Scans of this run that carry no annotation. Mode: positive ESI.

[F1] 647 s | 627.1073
Mz 117.0917 relInt 11
Mz 174.0728 relInt 21
Mz 175.0730 relInt 10
Mz 203.0937 relInt 20
Mz 232.1148 relInt 18
Mz 261.1348 relInt 11
Mz 380.2433 relInt 11
Mz 389.2484 relInt 10
Mz 409.2693 relInt 13
Mz 438.2881 relInt 13
Mz 447.2977 relInt 16
Mz 467.3144 relInt 11
Mz 542.0127 relInt 11
Mz 563.3755 relInt 13
Mz 621.4212 relInt 14
Mz 623.0278 relInt 12
Mz 624.0347 relInt 100
Mz 625.0362 relInt 21

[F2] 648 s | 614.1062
Mz 81.0323 relInt 26
Mz 87.0449 relInt 56
Mz 99.0810 relInt 52
Mz 108.0864 relInt 100
Mz 115.0760 relInt 55
Mz 117.0919 relInt 96
Mz 137.1077 relInt 69
Mz 157.1237 relInt 52
Mz 166.1281 relInt 33
Mz 175.1335 relInt 68
Mz 186.1249 relInt 25
Mz 233.1751 relInt 44
Mz 313.1999 relInt 24
Mz 389.2507 relInt 52
Mz 447.2958 relInt 77
Mz 505.3343 relInt 56
Mz 563.3780 relInt 51
Mz 564.3790 relInt 24

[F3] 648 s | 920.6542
Mz 117.0916 relInt 80
Mz 157.1034 relInt 61
Mz 157.1229 relInt 55
Mz 175.1343 relInt 73
Mz 186.1254 relInt 44
Mz 233.1760 relInt 44
Mz 389.2527 relInt 64
Mz 447.2948 relInt 97
Mz 505.3350 relInt 65
Mz 563.3775 relInt 64
Mz 621.4205 relInt 100
Mz 679.4603 relInt 74
Mz 737.5052 relInt 82
Mz 738.5071 relInt 40
Mz 795.5454 relInt 83
Mz 853.5906 relInt 52
Mz 917.1235 relInt 44
Mz 917.6266 relInt 43

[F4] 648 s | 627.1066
Mz 117.0923 relInt 9
Mz 155.0784 relInt 8
Mz 174.0710 relInt 18
Mz 203.0944 relInt 16
Mz 232.1138 relInt 12
Mz 249.0617 relInt 8
Mz 261.1331 relInt 8
Mz 380.2469 relInt 8
Mz 389.2551 relInt 13
Mz 409.2689 relInt 9
Mz 438.2877 relInt 10
Mz 447.2932 relInt 16
Mz 505.3348 relInt 13
Mz 542.0084 relInt 8
Mz 563.3801 relInt 8
Mz 621.4188 relInt 13
Mz 624.0341 relInt 100
Mz 625.0383 relInt 16

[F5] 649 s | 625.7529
Mz 174.0727 relInt 2
Mz 331.9548 relInt 3
Mz 389.2498 relInt 2
Mz 393.9714 relInt 4
Mz 413.9778 relInt 2
Mz 415.9760 relInt 2
Mz 447.2942 relInt 2
Mz 455.9911 relInt 3
Mz 475.9937 relInt 4
Mz 477.9901 relInt 5
Mz 478.9915 relInt 2
Mz 540.0069 relInt 12
Mz 541.0091 relInt 8
Mz 558.0186 relInt 4
Mz 559.0210 relInt 3
Mz 622.0303 relInt 60
Mz 623.0332 relInt 100
Mz 624.0334 relInt 19

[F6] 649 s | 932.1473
Mz 99.0815 relInt 1
Mz 117.0931 relInt 1
Mz 157.1059 relInt 1
Mz 157.1220 relInt 1
Mz 389.2665 relInt 1
Mz 447.2956 relInt 1
Mz 505.3443 relInt 1
Mz 563.3805 relInt 1
Mz 621.4172 relInt 1
Mz 679.4592 relInt 1
Mz 737.5047 relInt 1
Mz 853.5891 relInt 1
Mz 930.6373 relInt 2
Mz 932.1474 relInt 100

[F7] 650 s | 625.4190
Mz 331.9546 relInt 1
Mz 393.9721 relInt 3
Mz 413.9792 relInt 2
Mz 415.9729 relInt 2
Mz 455.9897 relInt 2
Mz 475.9952 relInt 3
Mz 477.9899 relInt 5
Mz 540.0073 relInt 12
Mz 541.0109 relInt 2
Mz 558.0192 relInt 4
Mz 622.0295 relInt 100
Mz 623.0327 relInt 24

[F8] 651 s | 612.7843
Mz 87.0453 relInt 35
Mz 99.0806 relInt 28
Mz 108.0863 relInt 77
Mz 115.0769 relInt 32
Mz 117.0911 relInt 68
Mz 137.1075 relInt 31
Mz 157.1224 relInt 34
Mz 166.1277 relInt 21
Mz 175.1335 relInt 47
Mz 233.1749 relInt 39
Mz 331.2087 relInt 21
Mz 389.2509 relInt 37
Mz 447.2911 relInt 48
Mz 505.3348 relInt 52
Mz 563.3799 relInt 40
Mz 564.3831 relInt 15
Mz 609.3417 relInt 100
Mz 610.3455 relInt 55

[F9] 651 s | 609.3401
Mz 87.0440 relInt 13
Mz 97.0661 relInt 4
Mz 99.0807 relInt 11
Mz 101.0968 relInt 3
Mz 108.0867 relInt 5
Mz 115.0761 relInt 12
Mz 115.9644 relInt 3
Mz 117.0911 relInt 23
Mz 117.9610 relInt 3
Mz 137.1068 relInt 4
Mz 157.1241 relInt 8
Mz 175.1340 relInt 16
Mz 176.1368 relInt 3
Mz 233.1764 relInt 3
Mz 389.2538 relInt 4
Mz 505.3323 relInt 5
Mz 607.3253 relInt 26
Mz 609.3404 relInt 100

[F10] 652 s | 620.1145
Mz 289.9440 relInt 6
Mz 331.9541 relInt 10
Mz 351.9604 relInt 7
Mz 380.2476 relInt 5
Mz 393.9713 relInt 20
Mz 409.2672 relInt 5
Mz 413.9783 relInt 13
Mz 415.9748 relInt 12
Mz 438.2863 relInt 6
Mz 447.2940 relInt 5
Mz 455.9879 relInt 20
Mz 457.9823 relInt 5
Mz 467.3118 relInt 5
Mz 475.9948 relInt 20
Mz 477.9910 relInt 35
Mz 540.0074 relInt 100
Mz 541.0107 relInt 9
Mz 558.0181 relInt 30

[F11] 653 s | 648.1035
Mz 115.9639 relInt 4
Mz 117.9627 relInt 5
Mz 174.0709 relInt 8
Mz 175.0664 relInt 3
Mz 177.1289 relInt 5
Mz 203.0916 relInt 5
Mz 232.1144 relInt 4
Mz 234.1113 relInt 3
Mz 249.0624 relInt 4
Mz 261.1358 relInt 7
Mz 290.1584 relInt 4
Mz 337.1062 relInt 60
Mz 338.1097 relInt 11
Mz 365.1350 relInt 4
Mz 409.2683 relInt 3
Mz 426.2390 relInt 3
Mz 621.4312 relInt 4
Mz 648.1035 relInt 100

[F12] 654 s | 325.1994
Mz 115.9648 relInt 28
Mz 116.9721 relInt 38
Mz 126.9681 relInt 16
Mz 192.8738 relInt 32
Mz 202.8658 relInt 22
Mz 210.8861 relInt 35
Mz 215.8893 relInt 100
Mz 217.8875 relInt 27
Mz 220.8727 relInt 38
Mz 228.8959 relInt 20
Mz 230.8657 relInt 43
Mz 233.8996 relInt 92
Mz 235.8968 relInt 28
Mz 238.8792 relInt 29
Mz 243.8865 relInt 56
Mz 245.8814 relInt 26
Mz 251.9108 relInt 16
Mz 261.8950 relInt 32

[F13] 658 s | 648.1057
Mz 115.0760 relInt 1
Mz 115.9634 relInt 1
Mz 117.0926 relInt 1
Mz 117.9606 relInt 1
Mz 155.0799 relInt 1
Mz 174.0726 relInt 1
Mz 203.0909 relInt 1
Mz 247.0542 relInt 1
Mz 249.0642 relInt 1
Mz 337.1062 relInt 8
Mz 338.1083 relInt 2
Mz 389.2490 relInt 1
Mz 409.2663 relInt 1
Mz 447.2946 relInt 2
Mz 505.3386 relInt 2
Mz 563.3771 relInt 2
Mz 621.4207 relInt 1
Mz 648.1066 relInt 100

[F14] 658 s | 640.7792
Mz 117.0913 relInt 36
Mz 351.2260 relInt 32
Mz 380.2456 relInt 58
Mz 389.2514 relInt 38
Mz 409.2693 relInt 65
Mz 409.7686 relInt 28
Mz 438.2887 relInt 53
Mz 447.2978 relInt 33
Mz 466.3013 relInt 37
Mz 467.3071 relInt 41
Mz 496.3315 relInt 36
Mz 496.8311 relInt 35
Mz 505.3378 relInt 42
Mz 525.3500 relInt 40
Mz 638.0903 relInt 84
Mz 638.4265 relInt 100
Mz 638.7585 relInt 46
Mz 639.0967 relInt 26

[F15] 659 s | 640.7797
Mz 117.0908 relInt 46
Mz 175.1337 relInt 37
Mz 351.2261 relInt 39
Mz 380.2470 relInt 76
Mz 389.2523 relInt 75
Mz 408.2575 relInt 32
Mz 409.2670 relInt 90
Mz 409.7676 relInt 42
Mz 437.2841 relInt 32
Mz 438.2899 relInt 98
Mz 438.7925 relInt 43
Mz 447.2919 relInt 79
Mz 467.3084 relInt 51
Mz 496.3335 relInt 52
Mz 505.3326 relInt 38
Mz 638.0932 relInt 88
Mz 638.4268 relInt 100
Mz 638.7599 relInt 47

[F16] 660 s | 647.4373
Mz 117.0913 relInt 7
Mz 174.0712 relInt 8
Mz 175.1346 relInt 6
Mz 203.0909 relInt 8
Mz 232.1141 relInt 15
Mz 249.0638 relInt 6
Mz 261.1328 relInt 6
Mz 313.2018 relInt 5
Mz 337.1063 relInt 34
Mz 389.2512 relInt 10
Mz 409.2639 relInt 11
Mz 447.2925 relInt 8
Mz 467.3122 relInt 12
Mz 496.3331 relInt 6
Mz 505.3358 relInt 12
Mz 563.3808 relInt 9
Mz 621.4247 relInt 14
Mz 647.4375 relInt 100

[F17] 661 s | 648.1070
Mz 117.0911 relInt 1
Mz 175.1347 relInt 1
Mz 203.0941 relInt 1
Mz 232.1145 relInt 1
Mz 247.0499 relInt 1
Mz 249.0615 relInt 1
Mz 307.1064 relInt 1
Mz 337.1054 relInt 3
Mz 389.2517 relInt 1
Mz 409.2699 relInt 1
Mz 438.2879 relInt 1
Mz 438.7974 relInt 1
Mz 447.2920 relInt 1
Mz 496.3284 relInt 1
Mz 505.3366 relInt 1
Mz 563.3824 relInt 1
Mz 621.4216 relInt 1
Mz 648.1066 relInt 100

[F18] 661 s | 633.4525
Mz 81.0319 relInt 30
Mz 87.0447 relInt 40
Mz 99.0811 relInt 28
Mz 108.0867 relInt 87
Mz 115.0755 relInt 41
Mz 117.0908 relInt 100
Mz 137.1075 relInt 31
Mz 157.1225 relInt 45
Mz 166.1276 relInt 25
Mz 175.1328 relInt 86
Mz 195.1497 relInt 25
Mz 233.1772 relInt 48
Mz 313.1981 relInt 20
Mz 389.2528 relInt 70
Mz 447.2937 relInt 70
Mz 505.3358 relInt 56
Mz 563.3770 relInt 48
Mz 621.4185 relInt 45

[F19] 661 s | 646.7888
Mz 117.0927 relInt 87
Mz 174.0730 relInt 70
Mz 203.0931 relInt 70
Mz 232.1146 relInt 71
Mz 233.1112 relInt 38
Mz 249.0646 relInt 44
Mz 313.2006 relInt 41
Mz 337.1060 relInt 100
Mz 389.2502 relInt 69
Mz 409.7710 relInt 43
Mz 438.2873 relInt 56
Mz 447.2954 relInt 90
Mz 467.3091 relInt 61
Mz 496.3299 relInt 55
Mz 505.3349 relInt 96
Mz 525.3519 relInt 39
Mz 563.3785 relInt 79
Mz 621.4265 relInt 63

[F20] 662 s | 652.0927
Mz 174.0723 relInt 3
Mz 249.0632 relInt 3
Mz 307.1057 relInt 2
Mz 337.1050 relInt 13
Mz 338.1074 relInt 3
Mz 423.1943 relInt 2
Mz 447.2906 relInt 3
Mz 481.2306 relInt 2
Mz 505.3364 relInt 2
Mz 563.3783 relInt 3
Mz 621.4203 relInt 4
Mz 648.1083 relInt 5
Mz 648.4412 relInt 61
Mz 648.7766 relInt 100
Mz 649.1103 relInt 71
Mz 649.4434 relInt 21
Mz 649.7809 relInt 7
Mz 650.1177 relInt 3

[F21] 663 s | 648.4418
Mz 117.0930 relInt 1
Mz 174.0720 relInt 1
Mz 191.0226 relInt 1
Mz 203.0940 relInt 1
Mz 232.1123 relInt 1
Mz 249.0631 relInt 1
Mz 337.1050 relInt 3
Mz 380.2491 relInt 1
Mz 389.2545 relInt 1
Mz 409.2658 relInt 1
Mz 438.2905 relInt 1
Mz 438.7889 relInt 1
Mz 447.2941 relInt 1
Mz 467.3084 relInt 1
Mz 505.3380 relInt 2
Mz 563.3782 relInt 1
Mz 621.4218 relInt 1
Mz 648.4413 relInt 100

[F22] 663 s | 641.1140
Mz 117.0916 relInt 62
Mz 175.1337 relInt 34
Mz 313.1999 relInt 37
Mz 351.2256 relInt 41
Mz 371.2423 relInt 35
Mz 380.2469 relInt 96
Mz 389.2513 relInt 64
Mz 409.2690 relInt 92
Mz 409.7696 relInt 48
Mz 438.2876 relInt 100
Mz 438.7921 relInt 48
Mz 447.2933 relInt 77
Mz 467.3101 relInt 91
Mz 467.8127 relInt 46
Mz 496.3314 relInt 71
Mz 505.3395 relInt 43
Mz 525.3489 relInt 47
Mz 525.8553 relInt 35

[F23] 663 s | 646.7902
Mz 117.0910 relInt 30
Mz 174.0725 relInt 43
Mz 175.1345 relInt 32
Mz 203.0929 relInt 38
Mz 232.1143 relInt 51
Mz 337.1053 relInt 100
Mz 351.2254 relInt 30
Mz 380.2478 relInt 40
Mz 389.2505 relInt 67
Mz 409.2676 relInt 56
Mz 438.2929 relInt 50
Mz 447.2960 relInt 71
Mz 448.2982 relInt 33
Mz 467.3076 relInt 37
Mz 496.3287 relInt 50
Mz 505.3350 relInt 43
Mz 563.3832 relInt 40
Mz 621.4200 relInt 55

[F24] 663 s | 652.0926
Mz 174.0721 relInt 2
Mz 247.0514 relInt 2
Mz 249.0598 relInt 2
Mz 307.1031 relInt 2
Mz 337.1051 relInt 8
Mz 338.1084 relInt 2
Mz 365.1448 relInt 2
Mz 447.2969 relInt 1
Mz 505.3345 relInt 3
Mz 563.3779 relInt 3
Mz 621.4216 relInt 3
Mz 648.1074 relInt 5
Mz 648.4425 relInt 56
Mz 648.7759 relInt 100
Mz 649.1100 relInt 64
Mz 649.4453 relInt 21
Mz 649.7786 relInt 6
Mz 650.1155 relInt 2

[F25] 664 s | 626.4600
Mz 87.0449 relInt 3
Mz 99.0802 relInt 3
Mz 115.0754 relInt 2
Mz 117.0918 relInt 4
Mz 175.1343 relInt 3
Mz 331.9552 relInt 1
Mz 394.9737 relInt 2
Mz 415.9749 relInt 2
Mz 456.9957 relInt 2
Mz 477.9875 relInt 3
Mz 478.9937 relInt 4
Mz 540.0030 relInt 4
Mz 541.0111 relInt 11
Mz 542.0110 relInt 2
Mz 559.0201 relInt 3
Mz 622.0292 relInt 3
Mz 623.0325 relInt 100
Mz 624.0349 relInt 27

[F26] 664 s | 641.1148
Mz 117.0918 relInt 37
Mz 175.1333 relInt 35
Mz 331.2114 relInt 33
Mz 351.2272 relInt 35
Mz 380.2453 relInt 86
Mz 380.7470 relInt 33
Mz 389.2517 relInt 72
Mz 409.2693 relInt 92
Mz 409.7699 relInt 44
Mz 438.2882 relInt 97
Mz 438.7893 relInt 60
Mz 447.2932 relInt 100
Mz 467.3105 relInt 87
Mz 467.8122 relInt 37
Mz 496.3288 relInt 48
Mz 496.8321 relInt 31
Mz 505.3362 relInt 49
Mz 525.3517 relInt 41

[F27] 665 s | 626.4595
Mz 99.0807 relInt 2
Mz 115.0750 relInt 2
Mz 117.0915 relInt 5
Mz 157.1221 relInt 2
Mz 175.1336 relInt 4
Mz 393.9724 relInt 2
Mz 394.9730 relInt 2
Mz 416.9780 relInt 2
Mz 476.9955 relInt 2
Mz 477.9932 relInt 3
Mz 478.9922 relInt 3
Mz 540.0062 relInt 3
Mz 541.0087 relInt 11
Mz 542.0099 relInt 3
Mz 559.0180 relInt 3
Mz 622.0325 relInt 3
Mz 623.0323 relInt 100
Mz 624.0336 relInt 28

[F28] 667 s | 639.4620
Mz 117.0913 relInt 62
Mz 175.1336 relInt 36
Mz 313.1998 relInt 43
Mz 351.2264 relInt 41
Mz 380.2477 relInt 76
Mz 389.2525 relInt 66
Mz 409.2685 relInt 83
Mz 409.7700 relInt 46
Mz 438.2881 relInt 100
Mz 438.7907 relInt 39
Mz 447.2944 relInt 80
Mz 467.3092 relInt 87
Mz 467.8101 relInt 30
Mz 496.3299 relInt 66
Mz 496.8343 relInt 31
Mz 505.3346 relInt 40
Mz 525.3512 relInt 28
Mz 554.3746 relInt 27

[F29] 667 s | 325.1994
Mz 115.9644 relInt 41
Mz 116.9722 relInt 38
Mz 192.8733 relInt 35
Mz 202.8674 relInt 31
Mz 210.8849 relInt 35
Mz 215.8900 relInt 100
Mz 217.8839 relInt 20
Mz 220.8706 relInt 38
Mz 228.8943 relInt 24
Mz 230.8680 relInt 26
Mz 233.9004 relInt 55
Mz 235.8954 relInt 29
Mz 238.8793 relInt 30
Mz 243.8840 relInt 72
Mz 245.8807 relInt 24
Mz 251.9118 relInt 24
Mz 256.8914 relInt 20
Mz 261.8950 relInt 34

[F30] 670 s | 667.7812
Mz 115.9634 relInt 5
Mz 203.0914 relInt 3
Mz 232.1145 relInt 3
Mz 247.0496 relInt 4
Mz 290.1559 relInt 4
Mz 307.1024 relInt 4
Mz 337.1047 relInt 3
Mz 445.2750 relInt 3
Mz 455.2601 relInt 3
Mz 609.3408 relInt 4
Mz 621.4149 relInt 3
Mz 648.1052 relInt 15
Mz 648.4391 relInt 11
Mz 648.7744 relInt 7
Mz 649.1059 relInt 3
Mz 665.9548 relInt 3
Mz 666.2021 relInt 7
Mz 667.7895 relInt 100

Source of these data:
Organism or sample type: Homo sapiens
MS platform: maXis
Study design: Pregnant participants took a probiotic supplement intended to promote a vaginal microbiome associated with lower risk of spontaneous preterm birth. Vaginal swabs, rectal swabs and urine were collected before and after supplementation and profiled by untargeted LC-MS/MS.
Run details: material: rectal swab; method: C18 RP-UHPLC, positive, Bruker maXis Impact; clinical group: pregnant; treatment: before probiotic supplement
Data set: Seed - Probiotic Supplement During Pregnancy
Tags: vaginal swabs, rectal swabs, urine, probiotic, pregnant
